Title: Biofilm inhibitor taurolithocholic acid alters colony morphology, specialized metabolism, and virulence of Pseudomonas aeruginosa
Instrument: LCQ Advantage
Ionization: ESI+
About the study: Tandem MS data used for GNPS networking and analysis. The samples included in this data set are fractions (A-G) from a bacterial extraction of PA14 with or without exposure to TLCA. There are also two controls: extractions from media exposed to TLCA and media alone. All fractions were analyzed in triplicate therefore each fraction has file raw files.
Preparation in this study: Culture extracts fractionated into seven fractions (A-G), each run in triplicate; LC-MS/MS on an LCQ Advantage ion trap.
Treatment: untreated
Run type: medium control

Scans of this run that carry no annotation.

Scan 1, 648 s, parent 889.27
[
	337.06 : 25
	383.04 : 648
	398.94 : 23
	627.16 : 999
	661.14 : 132
	790.18 : 24
	871.32 : 73
]

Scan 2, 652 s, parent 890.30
[
	383.05 : 409
	384.11 : 81
	627.19 : 999
	628.15 : 152
	661.19 : 82
	662.11 : 29
	871.32 : 21
]

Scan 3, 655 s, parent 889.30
[
	383.05 : 609
	627.14 : 999
	661.15 : 111
	758.39 : 21
	790.03 : 25
	871.35 : 29
]

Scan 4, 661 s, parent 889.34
[
	365.02 : 20
	383.07 : 487
	627.14 : 999
	661.18 : 129
	790.14 : 34
	871.21 : 52
]

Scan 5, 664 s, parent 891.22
[
	383.09 : 398
	384.10 : 311
	385.02 : 39
	627.24 : 492
	628.18 : 999
	629.18 : 201
	661.01 : 36
	662.22 : 89
	872.32 : 58
]

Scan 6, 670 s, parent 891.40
[
	383.08 : 328
	384.03 : 255
	384.98 : 23
	627.17 : 430
	628.18 : 999
	629.18 : 131
	661.13 : 20
	662.19 : 107
	663.17 : 41
	872.24 : 59
]

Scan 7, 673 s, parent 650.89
[
	212.80 : 85
	229.76 : 169
	239.08 : 113
	282.11 : 107
	300.14 : 51
	322.77 : 72
	337.00 : 107
	371.06 : 64
	383.09 : 99
	418.03 : 234
	435.15 : 222
	452.97 : 44
	462.93 : 385
	486.75 : 414
	559.85 : 139
	593.49 : 760
	594.29 : 999
	632.35 : 89
	633.09 : 89
	642.92 : 356
]

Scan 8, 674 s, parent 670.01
[
	334.42 : 20
	372.60 : 59
	438.43 : 79
	439.27 : 35
	529.60 : 61
	531.65 : 33
	539.37 : 40
	541.18 : 362
	541.94 : 37
	567.19 : 28
	581.89 : 42
	588.23 : 57
	593.96 : 32
	599.30 : 22
	601.72 : 41
	612.80 : 72
	616.63 : 22
	625.58 : 700
	639.80 : 86
	647.42 : 83
	661.39 : 999
]

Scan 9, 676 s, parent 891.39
[
	383.06 : 362
	384.06 : 224
	627.20 : 444
	628.20 : 999
	629.28 : 132
	661.02 : 22
	662.11 : 111
	872.39 : 65
]

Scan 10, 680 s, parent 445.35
[
	135.94 : 639
	229.06 : 218
	234.92 : 221
	235.95 : 116
	244.90 : 444
	262.82 : 518
	265.60 : 91
	267.69 : 37
	286.01 : 180
	287.15 : 40
	314.46 : 130
	318.64 : 64
	358.64 : 90
	359.61 : 92
	382.98 : 999
	383.95 : 149
	398.94 : 250
	412.82 : 34
	422.38 : 113
	426.81 : 79
	428.06 : 55
	428.76 : 92
]

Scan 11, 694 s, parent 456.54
[
	212.73 : 75
	220.79 : 68
	234.88 : 181
	260.69 : 565
	262.81 : 543
	325.26 : 786
	326.37 : 36
	347.45 : 290
	383.17 : 91
	385.33 : 62
	392.78 : 52
	398.41 : 65
	399.73 : 999
	400.42 : 66
	420.10 : 162
	456.87 : 103
]

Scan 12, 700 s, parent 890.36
[
	383.04 : 454
	384.04 : 60
	627.14 : 999
	628.18 : 204
	661.08 : 116
	662.18 : 34
	871.23 : 29
	872.33 : 32
]

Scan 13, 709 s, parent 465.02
[
	365.50 : 38
	407.92 : 999
	408.72 : 241
	419.36 : 46
	425.20 : 102
	432.98 : 124
	455.83 : 101
]

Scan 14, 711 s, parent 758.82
[
	266.78 : 166
	281.13 : 55
	281.82 : 99
	286.22 : 109
	298.57 : 999
	312.53 : 145
	342.18 : 188
	358.43 : 337
	383.19 : 80
	412.93 : 58
	414.81 : 130
	415.92 : 75
	428.57 : 107
	443.71 : 54
	502.78 : 461
	588.08 : 72
	645.25 : 89
	653.19 : 75
	714.05 : 162
	740.03 : 170
	749.62 : 126
	750.75 : 257
]

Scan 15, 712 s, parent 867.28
[
	422.21 : 91
	432.81 : 52
	576.93 : 109
	590.65 : 100
	609.20 : 160
	638.41 : 442
	687.43 : 41
	717.28 : 51
	735.70 : 92
	748.63 : 175
	797.30 : 166
	810.22 : 63
	810.84 : 128
	833.88 : 280
	837.82 : 999
	838.51 : 52
	848.30 : 301
	850.21 : 108
	863.46 : 86
	867.12 : 149
]

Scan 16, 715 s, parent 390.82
[
	112.05 : 20
	148.97 : 999
	165.77 : 33
	166.78 : 513
	228.50 : 21
	236.82 : 22
	259.53 : 39
	260.59 : 68
	278.09 : 49
	278.73 : 540
	373.74 : 24
]

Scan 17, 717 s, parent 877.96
[
	343.72 : 277
	344.33 : 477
	452.86 : 130
	547.07 : 127
	575.60 : 199
	594.41 : 202
	619.89 : 211
	625.06 : 309
	636.19 : 229
	653.03 : 147
	674.32 : 582
	747.79 : 145
	761.17 : 400
	766.23 : 600
	789.15 : 319
	791.15 : 745
	805.37 : 431
	811.50 : 999
	829.44 : 321
	830.26 : 440
	854.03 : 504
	859.53 : 108
]

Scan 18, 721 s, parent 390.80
[
	112.59 : 31
	148.98 : 999
	165.74 : 28
	166.75 : 481
	235.90 : 28
	260.41 : 112
	278.72 : 602
]

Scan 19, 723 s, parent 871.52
[
	343.87 : 270
	351.29 : 191
	428.87 : 318
	580.97 : 106
	618.63 : 145
	623.72 : 133
	634.96 : 162
	636.26 : 200
	637.49 : 205
	653.10 : 999
	654.27 : 366
	671.76 : 282
	679.57 : 205
	692.85 : 440
	743.52 : 296
	757.46 : 104
	759.99 : 125
	811.97 : 368
	822.11 : 121
	843.24 : 147
	852.16 : 110
	853.13 : 217
]

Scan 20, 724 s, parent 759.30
[
	222.70 : 216
	248.95 : 213
	265.08 : 142
	282.12 : 569
	283.65 : 157
	298.58 : 999
	299.64 : 327
	344.88 : 466
	354.89 : 128
	358.36 : 294
	414.82 : 349
	428.81 : 294
	503.60 : 515
	517.50 : 342
	586.96 : 95
	589.03 : 170
	645.56 : 310
	683.55 : 138
	695.88 : 176
	702.44 : 227
	719.64 : 575
	759.32 : 425
]

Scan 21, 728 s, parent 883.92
[
	344.14 : 113
	409.19 : 72
	412.22 : 105
	436.03 : 45
	452.97 : 320
	634.91 : 111
	636.90 : 41
	653.05 : 110
	667.05 : 44
	720.41 : 42
	750.34 : 42
	752.93 : 86
	789.53 : 75
	811.37 : 193
	812.88 : 70
	816.81 : 999
	817.58 : 493
	839.34 : 53
	843.84 : 127
	861.87 : 56
	863.44 : 46
	882.12 : 81
]

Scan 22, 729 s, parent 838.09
[
	287.49 : 299
	390.84 : 186
	430.91 : 166
	479.91 : 239
	583.39 : 168
	594.70 : 289
	604.28 : 266
	635.21 : 999
	636.06 : 944
	653.19 : 652
	664.18 : 460
	683.08 : 166
	706.43 : 244
	722.93 : 204
	739.20 : 779
	746.81 : 362
	773.72 : 643
	776.00 : 316
	807.25 : 927
	820.80 : 356
	828.10 : 132
	830.13 : 262
]

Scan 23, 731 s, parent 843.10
[
	267.88 : 155
	276.94 : 313
	282.70 : 551
	308.92 : 325
	329.07 : 42
	577.17 : 410
	638.28 : 161
	693.11 : 73
	744.50 : 982
	760.22 : 200
	775.91 : 371
	798.87 : 999
	815.41 : 250
	824.90 : 265
]

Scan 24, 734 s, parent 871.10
[
	453.16 : 131
	573.23 : 127
	585.97 : 154
	609.14 : 436
	634.98 : 434
	636.10 : 594
	653.09 : 999
	654.53 : 259
	666.09 : 137
	682.29 : 538
	741.24 : 236
	765.51 : 186
	773.77 : 184
	779.92 : 366
	798.69 : 205
	799.84 : 139
	803.32 : 193
	827.24 : 385
	835.24 : 264
	845.02 : 216
	853.47 : 161
	856.00 : 890
]

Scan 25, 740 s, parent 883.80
[
	311.97 : 33
	356.61 : 37
	398.91 : 37
	425.00 : 59
	452.92 : 20
	523.06 : 124
	590.76 : 20
	618.46 : 24
	636.44 : 26
	637.29 : 20
	651.76 : 38
	790.14 : 27
	796.25 : 27
	811.11 : 31
	816.87 : 999
	817.63 : 279
	819.15 : 57
	859.71 : 21
	869.82 : 67
]

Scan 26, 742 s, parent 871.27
[
	339.96 : 342
	344.17 : 577
	522.80 : 337
	583.01 : 999
	588.20 : 216
	617.68 : 373
	627.29 : 637
	635.75 : 376
	652.64 : 529
	653.40 : 976
	664.20 : 396
	680.48 : 674
	707.34 : 626
	708.50 : 370
	759.10 : 238
	785.23 : 291
	826.13 : 374
	829.32 : 185
	831.98 : 339
	833.73 : 447
	842.83 : 769
	843.51 : 190
]

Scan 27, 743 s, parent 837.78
[
	408.31 : 218
	436.09 : 670
	489.76 : 777
	554.83 : 706
	577.17 : 585
	600.49 : 437
	603.38 : 232
	617.96 : 237
	636.17 : 179
	650.22 : 420
	653.24 : 905
	657.32 : 717
	772.03 : 480
	773.89 : 999
	775.26 : 536
	793.43 : 437
	795.48 : 179
	798.94 : 385
	815.44 : 667
	817.88 : 422
	820.86 : 230
	827.33 : 549
]

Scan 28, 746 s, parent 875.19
[
	252.25 : 506
	437.64 : 179
	501.88 : 353
	572.75 : 289
	637.33 : 196
	664.89 : 407
	667.95 : 337
	706.83 : 851
	724.17 : 260
	755.77 : 999
	770.36 : 34
	801.16 : 232
	828.49 : 203
	832.20 : 141
	841.81 : 106
	845.22 : 782
	856.40 : 333
	861.40 : 137
]

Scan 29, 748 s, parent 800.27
[
	238.44 : 261
	415.21 : 999
	461.14 : 196
	534.23 : 128
	654.43 : 339
	657.58 : 777
	679.51 : 485
	767.57 : 414
	778.87 : 439
	781.48 : 83
	782.64 : 255
]

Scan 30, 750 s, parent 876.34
[
	330.76 : 253
	500.25 : 342
	502.56 : 493
	566.29 : 703
	584.30 : 119
	619.15 : 470
	635.40 : 383
	666.25 : 999
	701.19 : 461
	707.26 : 951
	708.24 : 713
	710.59 : 572
	729.84 : 409
	770.50 : 251
	778.28 : 261
	786.15 : 512
	846.65 : 567
	864.21 : 655
	872.91 : 728
	876.33 : 54
]

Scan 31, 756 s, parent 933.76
[
	593.71 : 581
	607.01 : 436
	682.17 : 302
	721.36 : 203
	732.71 : 180
	781.23 : 464
	816.54 : 559
	818.71 : 939
	831.77 : 182
	836.83 : 224
	845.69 : 608
	858.88 : 511
	878.72 : 999
	894.03 : 619
	900.63 : 192
	905.66 : 380
	911.29 : 874
	913.27 : 500
	915.08 : 386
	916.29 : 168
	917.30 : 218
	923.57 : 255
]

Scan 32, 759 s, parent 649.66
[
	221.51 : 98
	223.09 : 388
	294.86 : 131
	328.55 : 119
	351.71 : 176
	370.10 : 61
	432.22 : 999
	445.04 : 132
	487.45 : 92
	490.93 : 457
	511.02 : 104
	533.84 : 79
	536.31 : 170
	545.45 : 205
	556.17 : 367
	560.27 : 131
	571.75 : 302
	585.94 : 390
	621.11 : 68
	632.29 : 399
	649.60 : 889
]

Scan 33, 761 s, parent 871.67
[
	328.99 : 105
	344.22 : 248
	436.10 : 128
	453.81 : 264
	537.49 : 108
	582.99 : 401
	619.07 : 121
	624.66 : 131
	627.08 : 171
	628.10 : 125
	636.38 : 440
	653.11 : 999
	654.15 : 378
	678.18 : 111
	725.22 : 229
	797.46 : 132
	798.45 : 104
	841.25 : 177
	843.02 : 804
	849.59 : 95
	854.20 : 177
	857.74 : 458
]

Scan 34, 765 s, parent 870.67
[
	299.44 : 320
	355.84 : 213
	490.16 : 234
	508.92 : 775
	582.19 : 233
	585.17 : 255
	614.89 : 312
	634.41 : 820
	652.95 : 999
	692.37 : 200
	705.93 : 265
	738.44 : 491
	757.42 : 218
	759.22 : 985
	765.09 : 543
	790.99 : 311
	836.23 : 277
	852.32 : 782
	856.10 : 462
	860.53 : 530
	861.70 : 202
	867.11 : 208
]

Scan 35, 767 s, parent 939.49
[
	297.81 : 159
	536.24 : 200
	557.22 : 197
	649.19 : 627
	673.37 : 205
	729.36 : 193
	754.35 : 217
	767.45 : 373
	775.73 : 244
	826.36 : 654
	827.32 : 663
	896.40 : 510
	897.08 : 226
	907.73 : 214
	909.71 : 456
	910.94 : 143
	912.71 : 663
	921.46 : 235
	922.42 : 312
	925.27 : 300
	936.09 : 195
	939.52 : 999
]

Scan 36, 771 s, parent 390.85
[
	112.67 : 48
	121.00 : 20
	149.00 : 999
	166.67 : 473
	260.54 : 219
	278.68 : 420
	311.58 : 21
]

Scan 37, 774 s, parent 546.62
[
	190.97 : 117
	206.03 : 240
	214.24 : 135
	221.39 : 109
	241.88 : 119
	242.76 : 140
	257.21 : 241
	258.18 : 171
	264.62 : 197
	270.03 : 121
	280.74 : 112
	302.26 : 136
	309.66 : 186
	323.00 : 168
	426.24 : 148
	453.18 : 124
	516.04 : 168
	521.95 : 125
	528.58 : 124
	534.81 : 202
	537.88 : 999
	540.73 : 173
]

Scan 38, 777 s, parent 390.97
[
	148.99 : 999
	166.71 : 475
	242.09 : 44
	260.48 : 189
	278.00 : 52
	278.73 : 536
]

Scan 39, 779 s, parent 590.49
[
	172.86 : 234
	200.27 : 168
	205.63 : 301
	234.74 : 208
	236.38 : 263
	249.07 : 360
	279.08 : 230
	280.03 : 307
	293.81 : 733
	300.49 : 260
	302.87 : 193
	308.58 : 280
	340.39 : 232
	351.06 : 193
	366.93 : 186
	368.12 : 428
	418.33 : 506
	423.90 : 179
	552.56 : 229
	559.49 : 500
	581.53 : 999
	590.31 : 233
]

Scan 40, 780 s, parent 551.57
[
	161.76 : 466
	176.67 : 359
	198.67 : 717
	220.72 : 820
	234.73 : 766
	239.74 : 789
	264.47 : 474
	268.37 : 357
	278.58 : 973
	304.71 : 440
	308.87 : 585
	332.99 : 381
	334.17 : 329
	354.02 : 476
	428.90 : 611
	454.96 : 414
	482.44 : 901
	522.03 : 999
	530.30 : 706
	535.83 : 351
	539.51 : 411
	545.02 : 746
]

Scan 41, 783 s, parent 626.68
[
	221.78 : 999
	235.15 : 568
	236.20 : 142
	251.59 : 671
	258.44 : 171
	272.98 : 479
	278.60 : 156
	307.97 : 181
	350.67 : 133
	352.99 : 825
	368.97 : 90
	379.86 : 168
	380.83 : 220
	477.56 : 485
	506.81 : 435
	563.60 : 115
	583.69 : 770
	596.22 : 402
	599.22 : 129
	608.34 : 709
	619.61 : 54
]

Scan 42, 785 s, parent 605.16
[
	174.75 : 999
	211.94 : 820
	220.92 : 394
	225.13 : 427
	252.88 : 268
	273.36 : 250
	278.51 : 418
	299.15 : 485
	366.83 : 524
	390.27 : 645
	463.83 : 353
	485.20 : 299
	490.10 : 194
	500.29 : 905
	538.23 : 511
	584.58 : 514
	588.03 : 405
	589.85 : 694
	591.09 : 239
	594.13 : 186
	596.33 : 454
	598.96 : 462
]

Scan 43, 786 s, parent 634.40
[
	183.75 : 540
	199.27 : 309
	227.80 : 759
	249.42 : 999
	256.90 : 431
	278.74 : 332
	282.21 : 475
	295.18 : 980
	302.45 : 542
	307.26 : 260
	350.69 : 380
	360.98 : 368
	402.04 : 210
	412.28 : 500
	424.73 : 806
	485.93 : 308
	501.05 : 992
	588.11 : 236
	601.23 : 244
	616.77 : 388
	628.43 : 234
	634.16 : 418
]

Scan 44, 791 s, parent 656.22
[
	192.05 : 333
	193.81 : 153
	204.80 : 201
	205.85 : 154
	220.81 : 200
	252.05 : 172
	260.98 : 264
	287.03 : 350
	316.34 : 164
	341.71 : 182
	357.71 : 173
	435.17 : 180
	457.16 : 187
	484.02 : 210
	486.68 : 158
	498.70 : 206
	509.99 : 359
	527.26 : 169
	557.05 : 385
	637.86 : 418
	647.46 : 999
	656.41 : 174
]

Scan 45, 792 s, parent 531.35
[
	154.79 : 435
	198.85 : 408
	212.74 : 480
	221.30 : 746
	234.83 : 939
	273.84 : 672
	280.14 : 533
	282.00 : 549
	304.11 : 499
	308.04 : 430
	309.14 : 623
	309.88 : 350
	324.30 : 644
	331.24 : 467
	333.53 : 404
	337.88 : 358
	353.75 : 613
	412.64 : 403
	469.12 : 370
	489.41 : 375
	514.55 : 999
	522.61 : 642
]

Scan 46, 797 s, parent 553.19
[
	176.47 : 149
	186.91 : 245
	190.61 : 150
	203.61 : 539
	218.58 : 360
	228.22 : 176
	240.66 : 182
	243.34 : 269
	257.39 : 164
	260.78 : 517
	294.97 : 154
	316.42 : 396
	322.64 : 273
	327.11 : 314
	345.57 : 165
	374.05 : 999
	377.83 : 253
	439.16 : 233
	521.71 : 295
	537.79 : 216
	544.51 : 204
	552.98 : 139
]

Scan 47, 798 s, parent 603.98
[
	174.70 : 291
	407.20 : 126
	456.08 : 877
	508.56 : 504
	575.46 : 863
	594.35 : 207
	597.70 : 873
	604.05 : 999
]

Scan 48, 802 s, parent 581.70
[
	174.37 : 148
	247.99 : 231
	250.84 : 280
	251.57 : 140
	279.57 : 893
	301.99 : 232
	334.71 : 156
	347.82 : 568
	352.80 : 296
	354.68 : 360
	398.89 : 157
	405.39 : 204
	428.06 : 454
	438.97 : 215
	448.25 : 999
	469.71 : 200
	471.12 : 221
	501.79 : 161
	526.33 : 295
	560.96 : 191
	564.45 : 381
	568.83 : 684
]

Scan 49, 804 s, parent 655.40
[
	234.46 : 143
	272.28 : 255
	297.68 : 225
	304.85 : 610
	309.95 : 72
	457.54 : 239
	500.21 : 261
	508.90 : 264
	550.17 : 79
	557.06 : 141
	576.28 : 999
	608.90 : 89
	640.66 : 458
	647.55 : 91
]

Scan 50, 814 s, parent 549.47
[
	167.75 : 190
	259.53 : 282
	279.14 : 231
	280.24 : 381
	282.69 : 39
	287.44 : 213
	292.79 : 999
	334.21 : 51
	368.50 : 537
	396.48 : 67
	407.27 : 224
	429.11 : 249
	436.82 : 358
	455.03 : 101
	498.96 : 485
	500.64 : 170
	521.73 : 269
	531.07 : 626
	532.15 : 189
	545.80 : 354
	549.33 : 112
]

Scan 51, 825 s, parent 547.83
[
	191.02 : 81
	219.51 : 263
	220.39 : 76
	221.01 : 46
	236.51 : 187
	254.78 : 87
	256.08 : 168
	256.71 : 61
	286.82 : 127
	317.40 : 47
	336.23 : 196
	336.95 : 89
	346.07 : 655
	352.86 : 56
	371.88 : 999
	388.24 : 246
	457.24 : 159
	462.42 : 79
	471.10 : 95
	495.92 : 212
	503.99 : 30
]

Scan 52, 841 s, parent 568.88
[
	168.03 : 350
	219.10 : 711
	227.80 : 454
	233.75 : 335
	241.97 : 475
	285.76 : 569
	303.69 : 527
	308.45 : 999
	323.67 : 385
	332.42 : 548
	344.10 : 576
	346.87 : 440
	365.06 : 738
	390.03 : 431
	394.56 : 708
	402.21 : 840
	421.59 : 384
	438.33 : 431
	530.18 : 953
	545.81 : 375
	558.14 : 808
	558.77 : 345
]

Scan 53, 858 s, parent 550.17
[
	167.87 : 249
	190.64 : 137
	192.97 : 232
	225.62 : 273
	249.90 : 154
	255.97 : 211
	295.11 : 130
	296.88 : 264
	304.69 : 104
	311.27 : 183
	313.04 : 392
	322.27 : 383
	353.89 : 346
	377.01 : 81
	385.27 : 999
	422.28 : 130
	434.44 : 98
	439.78 : 175
	472.20 : 138
	503.93 : 228
	506.36 : 233
	513.08 : 95
]

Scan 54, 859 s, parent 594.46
[
	245.96 : 975
	371.85 : 999
	401.96 : 473
	407.10 : 121
	550.75 : 489
	582.08 : 999
	594.19 : 459
]

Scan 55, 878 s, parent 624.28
[
	343.17 : 298
	485.19 : 201
	507.03 : 999
]

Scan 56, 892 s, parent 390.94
[
	112.67 : 39
	148.99 : 999
	166.13 : 30
	166.76 : 458
	180.61 : 33
	260.46 : 155
	277.81 : 28
	278.74 : 576
]

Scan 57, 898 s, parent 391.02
[
	112.63 : 26
	149.01 : 999
	163.05 : 34
	166.73 : 574
	259.86 : 65
	260.62 : 150
	278.70 : 764
]

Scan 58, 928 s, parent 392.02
[
	112.56 : 40
	148.98 : 999
	149.99 : 23
	166.73 : 587
	167.89 : 22
	180.69 : 33
	259.46 : 32
	260.42 : 172
	278.01 : 49
	278.71 : 878
	279.79 : 31
]

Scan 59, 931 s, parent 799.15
[
	227.73 : 129
	261.87 : 158
	469.87 : 135
	514.96 : 108
	565.87 : 360
	618.55 : 380
	622.12 : 141
	646.79 : 999
	668.92 : 628
	683.08 : 46
	755.42 : 289
	763.26 : 177
	777.33 : 368
	798.92 : 864
	799.55 : 171
]

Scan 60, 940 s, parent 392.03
[
	112.61 : 30
	149.02 : 999
	162.89 : 28
	166.76 : 546
	167.73 : 25
	180.56 : 31
	259.16 : 31
	259.77 : 27
	260.47 : 209
	278.68 : 758
	279.78 : 51
]

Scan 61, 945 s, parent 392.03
[
	112.67 : 46
	148.96 : 999
	149.93 : 96
	162.96 : 20
	166.74 : 449
	259.32 : 34
	260.50 : 151
	278.75 : 713
	279.65 : 26
]

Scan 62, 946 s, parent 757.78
[
	255.14 : 113
	280.90 : 264
	282.42 : 106
	283.04 : 90
	297.42 : 111
	298.40 : 999
	325.03 : 206
	340.03 : 114
	342.43 : 198
	344.58 : 148
	354.89 : 182
	356.18 : 155
	358.06 : 338
	358.76 : 327
	372.12 : 213
	414.85 : 245
	428.89 : 476
	502.77 : 554
	675.65 : 92
	690.13 : 93
	711.15 : 293
	757.45 : 134
]

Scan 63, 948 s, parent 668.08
[
	266.77 : 280
	382.42 : 999
	386.62 : 225
	467.15 : 122
	647.75 : 49
]
